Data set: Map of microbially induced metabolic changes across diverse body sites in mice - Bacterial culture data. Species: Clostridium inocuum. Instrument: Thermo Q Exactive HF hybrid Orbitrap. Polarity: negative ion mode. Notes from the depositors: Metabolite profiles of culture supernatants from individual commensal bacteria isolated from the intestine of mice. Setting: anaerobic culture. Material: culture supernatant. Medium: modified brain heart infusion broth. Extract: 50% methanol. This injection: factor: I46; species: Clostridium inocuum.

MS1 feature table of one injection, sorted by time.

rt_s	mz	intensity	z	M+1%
284	128.025	9.1e4	-	-
284	213.123	7.4e4	1	17
284	442.038	6.7e4	-	-
284	375.129	6.0e4	-	-
284	61.997	3.9e4	-	-
284	174.040	3.7e4	-	-
284	364.036	3.5e4	-	-
284	267.952	3.1e4	-	-
284	171.077	3.0e4	-	-
284	214.054	2.8e4	-	-
284	172.041	2.4e4	-	-
284	317.116	2.2e4	-	-
284	199.108	2.2e4	-	-
284	130.035	1.6e4	-	-
284	294.145	1.6e4	-	-
284	130.035	1.4e4	-	-
284	265.110	5.8e4	-	-
284	227.936	3.8e4	-	-
284	442.171	2.7e4	-	-
284	246.087	2.4e4	-	-
284	249.054	2.1e4	-	-
284	356.108	1.8e4	-	-
284	266.967	1.6e4	-	-
284	508.025	1.1e4	-	-
285	260.113	5.0e4	-	-
285	415.136	2.7e4	-	-
285	444.033	2.2e4	-	-
285	59.996	1.9e4	-	-
285	124.987	1.5e4	-	-
285	229.915	1.4e4	-	-
285	157.900	1.2e4	-	-
285	224.972	1.2e4	-	-
285	128.047	8.9e4	-	-
285	228.986	5.5e4	-	-
285	373.991	4.8e4	-	-
285	166.008	2.8e4	-	-
285	214.015	2.6e4	-	-
285	314.991	2.4e4	-	-
285	227.066	2.3e4	-	-
285	217.930	1.9e4	-	-
285	336.949	1.8e4	-	-
285	189.057	1.6e4	-	-
285	173.025	1.6e4	-	-
285	232.081	1.5e4	-	-
285	182.009	1.4e4	-	-
285	291.875	1.2e4	-	-
286	61.979	3.1e4	-	-
286	213.033	2.6e4	-	-
286	396.011	2.5e4	-	-
286	233.971	1.7e4	-	-
286	128.386	1.6e4	-	-
286	305.113	1.5e4	-	-
286	185.970	1.4e4	-	-
286	129.936	1.2e4	-	-
286	130.050	1.2e4	-	-
287	318.736	8.5e4	-	-
287	261.958	2.8e4	-	-
287	245.113	2.2e4	-	-
287	348.969	1.7e4	-	-
287	252.070	1.4e4	-	-
287	118.004	1.3e4	-	-
287	191.972	1.3e4	-	-
287	464.020	1.3e4	-	-
287	425.239	9.7e4	1	25
287	227.103	5.8e4	-	-
287	135.044	4.5e4	-	-
287	197.042	3.4e4	-	-
287	188.044	2.2e4	-	-
287	137.022	1.9e4	-	-
287	552.196	1.7e4	-	-
287	288.088	1.6e4	-	-
287	345.111	1.5e4	-	-
287	257.121	1.3e4	-	-
287	385.160	1.2e4	-	-
287	401.027	1.2e4	-	-
288	187.990	3.3e4	-	-
288	314.098	2.3e4	-	-
288	157.967	1.4e4	-	-
288	510.126	1.3e4	-	-
289	185.056	7.2e4	-	-
289	127.648	2.3e4	-	-
289	373.123	2.3e4	-	-
289	467.212	2.1e4	-	-
289	169.025	2.1e4	-	-
289	225.965	1.7e4	-	-
289	386.056	1.7e4	-	-
289	97.931	1.5e4	-	-
289	83.930	1.3e4	-	-
289	185.948	1.3e4	-	-
290	110.975	1.0e5	-	-
290	185.993	9.3e4	-	-
290	256.118	8.5e4	-	-
290	235.032	7.9e4	1	9
290	338.170	6.9e4	1	20
290	211.996	4.6e4	-	-
290	128.044	2.3e4	-	-
290	180.878	2.1e4	-	-
290	243.134	1.9e4	-	-
290	273.071	1.3e4	-	-
290	401.166	1.3e4	-	-
